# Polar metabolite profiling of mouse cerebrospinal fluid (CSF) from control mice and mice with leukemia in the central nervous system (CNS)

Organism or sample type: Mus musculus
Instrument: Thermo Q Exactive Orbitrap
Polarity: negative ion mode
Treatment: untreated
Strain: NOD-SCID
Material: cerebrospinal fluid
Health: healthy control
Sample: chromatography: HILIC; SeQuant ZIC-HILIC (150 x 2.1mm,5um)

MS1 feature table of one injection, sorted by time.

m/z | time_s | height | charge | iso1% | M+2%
185.009 | 592 | 8.5e5 | - | - | -
322.079 | 592 | 7.5e5 | - | - | -
204.088 | 592 | 6.1e5 | - | - | -
166.055 | 592 | 5.8e5 | - | - | -
426.938 | 592 | 5.3e5 | - | - | -
333.047 | 593 | 4.5e6 | - | - | -
152.060 | 593 | 2.6e6 | - | - | -
249.062 | 593 | 2.2e6 | 1 | 13 | -
137.036 | 593 | 8.0e5 | - | - | -
100.987 | 593 | 5.7e5 | - | - | -
390.049 | 593 | 5.4e5 | - | - | -
192.052 | 593 | 5.1e5 | - | - | -
131.035 | 595 | 1.6e6 | - | - | -
153.067 | 595 | 1.6e6 | - | - | -
319.068 | 595 | 9.2e5 | - | - | -
367.089 | 595 | 9.0e5 | - | - | -
397.965 | 595 | 4.5e5 | - | - | -
352.998 | 596 | 3.2e6 | - | - | -
354.994 | 596 | 1.8e6 | 1 | 16 | 60
239.115 | 596 | 3.9e6 | 1 | 15 | -
201.041 | 596 | 3.8e6 | - | - | -
476.073 | 596 | 7.0e5 | - | - | -
381.105 | 596 | 6.3e5 | - | - | -
151.994 | 596 | 4.5e5 | - | - | -
361.059 | 596 | 4.4e5 | - | - | -
237.125 | 596 | 4.4e5 | - | - | -
193.036 | 598 | 4.8e6 | - | - | -
379.033 | 598 | 3.7e6 | 1 | 16 | -
447.060 | 598 | 3.4e6 | 1 | 16 | -
493.065 | 598 | 1.1e6 | 1 | 9 | -
378.037 | 598 | 9.7e5 | - | - | -
446.063 | 598 | 6.1e5 | - | - | -
261.025 | 598 | 5.5e5 | - | - | -
475.054 | 598 | 5.4e5 | - | - | -
478.074 | 598 | 4.7e5 | - | - | -
102.020 | 598 | 4.6e5 | - | - | -
186.077 | 598 | 4.5e5 | - | - | -
376.022 | 598 | 4.5e5 | - | - | -
362.054 | 599 | 9.3e5 | - | - | -
126.020 | 600 | 1.9e6 | - | - | -
